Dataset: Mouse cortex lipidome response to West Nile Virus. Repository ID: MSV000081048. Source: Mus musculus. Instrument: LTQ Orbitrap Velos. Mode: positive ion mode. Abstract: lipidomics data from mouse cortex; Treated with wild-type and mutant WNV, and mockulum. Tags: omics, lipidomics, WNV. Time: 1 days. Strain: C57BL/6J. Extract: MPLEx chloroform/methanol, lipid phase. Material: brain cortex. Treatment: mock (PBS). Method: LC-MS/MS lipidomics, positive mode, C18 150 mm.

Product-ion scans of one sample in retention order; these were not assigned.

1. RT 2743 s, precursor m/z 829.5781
219.174|100
184.073|51
742.445|11
178.972|11
673.513|7
543.642|5
106.876|5
593.385|5
135.181|5
498.595|4
515.083|4
263.978|4
515.945|4
308.946|4
223.936|4
321.005|4
358.342|4
111.121|4
225.836|4

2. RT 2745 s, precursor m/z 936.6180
816.446|100
849.481|44
878.922|35
817.821|34
876.720|24
918.709|22
850.507|13
608.075|13
678.787|12
803.624|12
800.494|12
851.881|10
838.654|10
515.479|10
598.403|9
634.472|8
792.877|7
330.144|7
642.451|7
904.590|7
576.260|7
863.631|6
835.628|6
603.787|6
817.050|6
919.735|6
884.740|6
751.817|6
891.241|5
699.545|5
394.338|5
717.160|5
438.400|5
451.419|5
745.951|5
547.539|5

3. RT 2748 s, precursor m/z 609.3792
355.141|100
591.333|94
551.485|70
546.452|67
549.516|43
547.534|42
480.526|41
565.126|36
601.485|28
514.419|28
280.992|27
553.377|27
371.419|26
285.180|23
483.505|22
592.060|22
573.512|21
341.338|20
515.218|20
169.099|19
426.407|18
537.559|18
577.288|18
581.586|18
247.027|17
531.567|15
593.303|14
270.291|11
221.015|9
262.955|6

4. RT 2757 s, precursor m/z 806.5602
806.557|100
588.376|61
370.243|24
183.972|20
665.569|10
241.108|6
621.588|4
185.049|4
719.703|2
708.438|2
599.607|1
186.037|1

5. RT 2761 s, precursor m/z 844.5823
659.711|100
623.641|74
743.509|65
221.990|62
801.261|50
645.607|47
757.578|46
826.771|41
785.556|39
781.631|32
703.696|31
783.260|20
562.188|19
827.667|19
784.924|16
786.589|14
524.461|13
184.145|12
720.693|12
794.870|12
721.656|11
617.443|11
780.831|11
456.357|10
746.863|10
627.514|10
673.521|10
441.109|9
633.643|9
812.631|8
797.315|8
697.044|8
610.557|7
636.684|7
637.596|7
235.110|7

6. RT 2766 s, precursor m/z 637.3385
431.174|100
637.341|57
367.202|37
311.140|37
281.129|25
255.077|16
337.192|13
243.018|13
375.111|13
225.067|11
385.213|11
147.116|8
161.036|7
581.237|7
525.176|7
293.130|7
319.049|6
393.085|6
337.023|6
179.047|5
297.124|4
237.067|4
353.187|4
315.135|4
163.052|3
149.036|3
197.057|3
227.083|3
91.054|2
295.145|2
165.031|2
223.051|2
605.317|2

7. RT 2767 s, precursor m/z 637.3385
581.306|100
431.264|86
327.259|19
375.231|15
367.348|8
429.336|6
582.414|6
253.158|5
619.463|5
311.154|5
158.942|4
525.317|3
607.345|3
385.954|3
236.980|3
591.388|3
183.082|3
189.088|3
337.213|3
577.281|3
153.179|2
355.908|2
381.274|2

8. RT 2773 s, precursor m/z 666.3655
621.309|100
509.184|52
433.153|29
453.122|25
279.114|23
223.051|22
271.205|13
335.176|9
215.143|9
377.091|5
565.245|4
147.117|4
244.997|4
241.062|3
297.123|3
397.059|3
159.081|2
213.163|2
295.108|2

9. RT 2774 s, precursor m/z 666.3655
621.732|100
648.589|99
647.698|60
325.387|53
622.530|50
551.643|46
569.364|41
595.131|29
542.708|27
217.157|23
235.123|23
210.147|16
610.413|14
297.283|11

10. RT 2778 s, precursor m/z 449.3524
290.133|100
291.101|92
141.046|57
142.050|46
289.152|34
308.108|22
431.333|17
309.245|14
143.139|10
432.266|8
393.285|7
413.491|7
403.424|5
404.206|5
288.245|3
389.192|3
281.291|2
429.411|2

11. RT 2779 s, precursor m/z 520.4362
503.272|100
502.403|84
475.410|72
457.311|21
503.963|20
464.278|15
123.050|12
403.361|9
419.270|8
484.244|8
511.843|8
270.266|7
447.462|7
372.441|7
414.215|7
332.266|7
357.239|7
462.378|7
474.114|7
282.205|6
312.210|6
468.672|6
314.263|5
269.084|5
432.412|5
390.283|5
351.271|5
376.126|5
267.286|5
311.092|4
141.033|4
221.006|4
383.397|4
144.991|4
327.188|4
400.407|4

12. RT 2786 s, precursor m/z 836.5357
651.618|100
749.544|21
738.632|10
650.734|8
649.715|4
656.957|2

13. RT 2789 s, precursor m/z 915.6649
469.354|100
857.609|10
830.554|10
897.431|9
629.638|8
770.754|8
828.872|7
610.633|7
673.559|6
852.601|6
627.604|6
771.685|5
829.516|5
871.433|5
589.541|4
792.778|4
831.470|4
774.551|4
287.038|4
633.229|3
856.432|3
779.845|3
477.288|3
614.346|3
282.966|3
408.761|3
612.401|2
898.568|2
651.452|2
475.564|2
844.531|2
637.532|2
711.693|2

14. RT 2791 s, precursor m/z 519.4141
519.411|100
501.527|60
474.466|25
477.302|9
503.289|7
502.550|6
387.439|5
393.468|5
371.155|4
445.241|4
447.297|3
339.890|3
295.331|3
264.133|3
504.218|3
463.284|3
461.449|3
166.018|3
395.392|3
281.174|2
165.134|2
253.104|2
434.364|2
133.097|2
274.127|2
459.430|2
239.182|2
326.128|2
418.416|2
475.844|2
151.007|2
251.170|1
261.129|1
207.209|1
476.489|1
235.063|1

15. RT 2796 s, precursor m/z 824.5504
184.028|100
806.712|99
765.727|50
217.973|27
683.742|25
788.562|21
504.486|20
708.539|13
616.495|13
425.449|12
605.463|12
776.039|12
643.612|10
665.664|10
521.361|9
481.235|8
792.962|8
549.443|8
726.560|8
339.285|7
566.293|7
552.513|7
464.344|6
496.468|6
793.972|6
186.169|6
386.165|5
781.423|5
448.383|5
620.460|5
766.880|5
737.450|5
629.798|4
522.616|4
662.382|4
240.990|4

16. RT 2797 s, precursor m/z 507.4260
462.365|100
489.527|15
461.416|9
490.568|5
447.461|4
417.401|3
477.454|3
391.395|3
253.035|3
225.063|2
395.192|2
320.239|2
475.324|2
449.433|2
289.130|2
322.009|2

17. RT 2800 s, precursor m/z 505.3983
460.518|100
487.479|76
488.368|33
428.224|16
235.042|15
473.413|13
459.455|12
478.264|12
442.515|12
435.428|10
207.806|9
407.352|8
168.099|6
369.301|5
239.276|4
469.112|4

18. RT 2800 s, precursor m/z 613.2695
596.197|100
239.194|32
339.983|17

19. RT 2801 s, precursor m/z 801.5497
703.833|100
541.372|83
219.124|66
783.894|61
616.668|53
742.600|49
656.085|47
185.132|41
782.881|41
741.619|27
543.521|26
645.660|24
784.665|23
740.781|23
629.548|21
737.653|20
707.713|18
519.204|18
756.951|18
758.514|12
559.573|10
236.962|9
227.108|7
184.168|6

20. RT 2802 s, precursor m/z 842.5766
625.526|100
586.378|12
198.983|11
824.761|6
806.678|5
657.766|4
537.289|4
744.487|4
513.380|4
755.544|4
810.670|3
626.418|3
184.045|3
658.468|3
741.647|2
783.537|2
599.645|2
564.318|2

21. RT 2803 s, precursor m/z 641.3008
569.616|100
622.595|97
551.728|56
281.756|43
255.165|35
596.743|32
383.189|31
359.210|25
431.349|24
283.299|21
545.462|20

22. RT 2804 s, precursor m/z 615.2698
598.312|100
597.637|20
239.226|19
570.423|12
240.275|10
341.916|9
241.279|8
340.102|4
596.792|2

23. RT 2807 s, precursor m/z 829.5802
219.174|100
184.073|95
742.447|12
386.273|12
185.076|10
385.274|8
290.307|7
589.922|7
251.809|6
538.547|6
777.809|6
518.344|6
212.983|6
207.101|6
561.024|6
223.906|5
607.008|5
597.339|5
145.007|5

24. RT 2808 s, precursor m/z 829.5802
742.570|100
770.695|76
811.836|51
219.204|44
445.389|37
444.280|27
386.233|26
673.654|24
385.368|24
769.531|21
771.683|20
731.645|19
744.703|12
768.684|11
801.834|10
646.563|10
184.088|10
812.802|9
501.441|8
545.322|8
741.371|8
203.162|7
547.295|6
706.616|6
699.458|6
749.796|6
622.721|5
461.928|4
199.199|4
767.815|4
645.622|4
605.410|4
429.359|3
299.297|3
786.540|3
179.176|3

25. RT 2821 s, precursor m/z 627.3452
340.373|100
339.327|56
247.185|32
345.362|26
265.281|25
163.193|21
201.132|20
203.048|17
298.250|16
171.149|15
397.440|13
564.561|12
342.421|12
492.180|10
582.707|10
187.144|10
452.713|10
369.280|9
289.184|9
170.047|8
147.070|8
213.138|8
270.318|8
567.750|8
503.483|8
609.774|7
229.213|7
177.075|7
166.202|6
202.202|6
547.835|5
287.262|5
534.479|5
145.181|5
131.110|5
271.206|5

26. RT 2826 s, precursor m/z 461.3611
289.164|100
141.097|79
303.211|72
307.226|56
155.129|49
321.285|48
99.108|35
85.105|22
149.032|12
429.402|6
167.020|5
302.063|5
301.284|3
444.429|3
155.843|3
372.192|2

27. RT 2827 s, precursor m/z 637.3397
431.163|100
375.117|43
581.322|23
367.235|13
337.278|8
311.200|6
417.264|4
353.191|4
281.090|3
319.122|3
385.396|3
315.111|2
432.362|2
525.236|2

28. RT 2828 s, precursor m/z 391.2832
279.335|100
271.269|70
329.254|65
333.355|57
205.179|51
335.197|43
373.375|43
261.270|42
111.065|42
291.257|40
325.050|35
263.281|27
71.094|24
109.150|23
149.056|20

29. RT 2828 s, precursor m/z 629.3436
584.695|100
271.252|70
443.467|65
536.472|50
345.266|49
346.230|47
471.825|42
527.638|38
341.362|30
377.217|30
487.535|26
339.328|24
369.693|24
191.030|22
351.226|21
337.414|20
266.276|20
174.176|20
193.188|19
189.060|19
458.978|18
309.183|17
145.003|17
375.220|15
160.169|15
305.187|15
161.111|14
348.215|12
247.278|11
396.489|9
155.061|9

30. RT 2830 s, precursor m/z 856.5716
184.006|100
671.567|47
769.581|30
184.986|24
185.964|10
207.925|8
649.582|7
758.638|5
672.346|3
570.427|2

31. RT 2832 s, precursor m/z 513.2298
457.168|100
401.106|58
345.043|12
513.232|4

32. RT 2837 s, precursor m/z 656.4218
499.238|100
555.302|55
611.364|10
443.176|6

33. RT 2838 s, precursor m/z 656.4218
611.402|100
638.516|7
265.217|3
214.106|3
298.183|3

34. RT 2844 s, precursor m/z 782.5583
183.988|100
185.028|25
186.054|12
723.607|7
641.481|5
599.577|3
684.593|3

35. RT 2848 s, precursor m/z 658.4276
501.246|100
500.243|63
557.308|61
556.306|20
613.370|12
499.240|9
445.183|5
444.180|5

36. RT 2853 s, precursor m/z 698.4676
387.323|100
386.410|67
186.031|58
145.036|50
240.152|47
643.508|47
147.059|46
172.165|43
181.033|42
385.124|42
641.675|34
601.499|33
597.606|33
535.582|33
161.167|33
637.297|32
171.087|32
187.117|29
198.181|28
672.168|28
441.188|26
653.620|26
519.424|26
237.175|25
254.317|23
678.617|23
235.085|21
158.186|21
391.785|20
214.201|19
227.194|19
220.019|19
195.130|19
627.395|19
162.180|18
182.101|18

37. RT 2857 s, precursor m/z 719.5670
183.968|100
719.561|88
702.702|13
621.744|6
647.752|5
595.552|4
392.436|4
352.302|3
324.036|3
560.274|2
558.485|2

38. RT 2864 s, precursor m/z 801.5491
742.417|100
783.896|70
743.530|62
741.805|61
535.521|59
593.463|56
753.533|43
436.425|35
707.636|33
719.720|32
716.747|32
193.122|31
556.263|28
375.187|28
409.445|24
365.171|24
665.802|23
489.448|23
507.524|21
784.908|21
799.647|16
728.446|15
623.313|12
505.141|9
703.902|9

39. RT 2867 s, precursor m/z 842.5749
783.118|100
799.634|82
530.376|77
659.496|72
708.615|55
824.794|53
514.345|52
580.833|48
582.869|46
536.464|44
783.902|43
485.245|41
788.722|40
193.090|39
510.362|38
672.797|37
755.724|31
684.796|29
508.207|24
560.202|23
220.848|22
806.565|20
786.779|16
199.962|14

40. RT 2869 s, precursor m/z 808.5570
184.033|100
623.527|84
590.506|54
601.627|41
710.684|35
747.659|33
665.744|32
412.207|31
341.321|26
207.962|25
790.626|24
589.366|22
781.204|22
388.208|21
721.378|20
664.514|17
667.469|16
645.496|15
475.195|15
421.264|15
336.091|14
423.232|13
570.472|13
417.389|12
415.300|12
578.460|11
791.334|10
195.913|9
685.539|9
749.382|8
666.355|6
564.936|6
201.108|6
554.471|5
484.073|5
